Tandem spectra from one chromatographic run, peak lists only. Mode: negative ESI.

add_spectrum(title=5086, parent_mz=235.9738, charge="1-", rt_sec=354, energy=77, mz_values=np.array([59.014, 97.400, 129.012, 176.678]), intensity_values=np.array([1000, 42, 45, 52]))

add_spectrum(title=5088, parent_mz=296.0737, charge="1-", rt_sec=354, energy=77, mz_values=np.array([61.989, 149.062, 154.162, 199.053]), intensity_values=np.array([1000, 179, 187, 175]))

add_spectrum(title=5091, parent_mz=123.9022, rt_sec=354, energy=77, mz_values=np.array([41.015, 50.955, 86.017, 91.002, 123.902]), intensity_values=np.array([62, 57, 72, 73, 1000]))

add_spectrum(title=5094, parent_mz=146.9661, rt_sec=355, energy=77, mz_values=np.array([45.994, 61.988]), intensity_values=np.array([38, 1000]))

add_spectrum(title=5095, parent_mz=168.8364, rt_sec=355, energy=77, mz_values=np.array([41.850, 44.130, 65.998, 71.426, 105.532, 110.349, 120.719, 142.465, 157.207, 168.836]), intensity_values=np.array([132, 152, 155, 180, 168, 138, 162, 134, 147, 1000]))

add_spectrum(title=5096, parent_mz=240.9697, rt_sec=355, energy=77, mz_values=np.array([52.394, 59.014, 62.494, 85.357, 152.619, 200.231]), intensity_values=np.array([84, 1000, 80, 75, 85, 87]))

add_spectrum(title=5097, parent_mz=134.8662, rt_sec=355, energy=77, mz_values=np.array([43.582, 56.076, 59.182, 62.709, 76.417, 96.781, 134.866]), intensity_values=np.array([18, 19, 20, 19, 18, 19, 1000]))

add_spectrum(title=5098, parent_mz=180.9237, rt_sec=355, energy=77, mz_values=np.array([42.284, 47.352, 83.025, 97.220]), intensity_values=np.array([161, 177, 1000, 182]))

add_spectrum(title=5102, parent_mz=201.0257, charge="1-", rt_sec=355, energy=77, mz_values=np.array([59.014, 157.036, 159.016, 164.943, 201.026]), intensity_values=np.array([1000, 75, 12, 11, 74]))

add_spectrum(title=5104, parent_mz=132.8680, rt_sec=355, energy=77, mz_values=np.array([40.688, 70.356, 85.980, 95.162, 126.545, 132.868]), intensity_values=np.array([22, 20, 23, 23, 22, 1000]))

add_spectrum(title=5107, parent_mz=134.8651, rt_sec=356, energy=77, mz_values=np.array([49.520, 61.110, 95.738, 127.612, 134.866]), intensity_values=np.array([22, 24, 22, 20, 1000]))

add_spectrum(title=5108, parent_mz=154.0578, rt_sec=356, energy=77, mz_values=np.array([45.516, 48.000, 85.138, 89.098]), intensity_values=np.array([58, 1000, 57, 58]))

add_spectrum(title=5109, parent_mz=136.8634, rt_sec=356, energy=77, mz_values=np.array([55.982, 69.919, 90.095, 136.863]), intensity_values=np.array([57, 50, 59, 1000]))

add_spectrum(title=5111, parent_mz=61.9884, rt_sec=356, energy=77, mz_values=np.array([45.994, 61.988]), intensity_values=np.array([64, 1000]))

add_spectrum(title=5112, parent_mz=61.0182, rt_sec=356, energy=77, mz_values=np.array([61.018]), intensity_values=np.array([1000]))

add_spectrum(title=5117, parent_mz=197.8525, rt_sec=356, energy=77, mz_values=np.array([48.918, 50.984, 52.066, 55.904, 61.988, 80.948, 87.006, 92.089, 104.128, 128.833, 133.079, 167.030, 173.005, 176.945, 178.198]), intensity_values=np.array([81, 128, 93, 99, 1000, 89, 79, 80, 100, 77, 81, 95, 101, 98, 102]))

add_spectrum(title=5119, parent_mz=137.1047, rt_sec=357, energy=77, mz_values=np.array([42.919, 46.002, 74.065, 90.096, 137.105]), intensity_values=np.array([5, 5, 5, 6, 1000]))

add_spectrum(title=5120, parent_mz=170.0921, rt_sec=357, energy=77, mz_values=np.array([56.046, 72.009, 109.076, 153.065, 170.093]), intensity_values=np.array([110, 414, 121, 1000, 431]))

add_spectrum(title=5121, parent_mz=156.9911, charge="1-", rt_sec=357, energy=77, mz_values=np.array([45.006, 59.014, 112.923]), intensity_values=np.array([62, 1000, 81]))

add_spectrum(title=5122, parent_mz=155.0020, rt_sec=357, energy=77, mz_values=np.array([47.094, 48.240]), intensity_values=np.array([967, 1000]))

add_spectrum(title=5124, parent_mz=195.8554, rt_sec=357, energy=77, mz_values=np.array([61.988, 70.009, 77.904, 148.112]), intensity_values=np.array([1000, 134, 120, 141]))

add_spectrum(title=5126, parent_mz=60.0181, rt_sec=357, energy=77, mz_values=np.array([60.017]), intensity_values=np.array([1000]))

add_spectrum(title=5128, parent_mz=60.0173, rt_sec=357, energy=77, mz_values=np.array([60.017]), intensity_values=np.array([1000]))

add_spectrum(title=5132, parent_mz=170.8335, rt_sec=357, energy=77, mz_values=np.array([97.817, 161.422, 170.834]), intensity_values=np.array([156, 163, 1000]))

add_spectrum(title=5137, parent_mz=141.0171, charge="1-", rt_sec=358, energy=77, mz_values=np.array([59.014]), intensity_values=np.array([1000]))

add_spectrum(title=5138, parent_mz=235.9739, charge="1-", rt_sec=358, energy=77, mz_values=np.array([59.014, 76.409, 82.498, 132.971, 141.385]), intensity_values=np.array([1000, 65, 66, 65, 60]))

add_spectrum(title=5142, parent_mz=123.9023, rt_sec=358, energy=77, mz_values=np.array([40.682, 52.575, 67.210, 90.023, 123.902]), intensity_values=np.array([68, 67, 65, 69, 1000]))

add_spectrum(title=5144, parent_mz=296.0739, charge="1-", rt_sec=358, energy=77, mz_values=np.array([50.140, 61.989, 69.566, 96.379]), intensity_values=np.array([413, 1000, 414, 390]))

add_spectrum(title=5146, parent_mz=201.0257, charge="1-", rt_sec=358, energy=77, mz_values=np.array([59.014, 157.036, 159.016, 201.026]), intensity_values=np.array([1000, 61, 13, 82]))

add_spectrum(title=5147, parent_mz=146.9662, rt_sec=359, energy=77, mz_values=np.array([43.133, 45.994, 61.988]), intensity_values=np.array([11, 50, 1000]))

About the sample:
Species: Escherichia coli
MS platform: Thermo Orbitrap Exploris 240
Dose: 4x MIC
Time: 4 h
Material: bacterial cell pellet
Strain: clinical isolate
Data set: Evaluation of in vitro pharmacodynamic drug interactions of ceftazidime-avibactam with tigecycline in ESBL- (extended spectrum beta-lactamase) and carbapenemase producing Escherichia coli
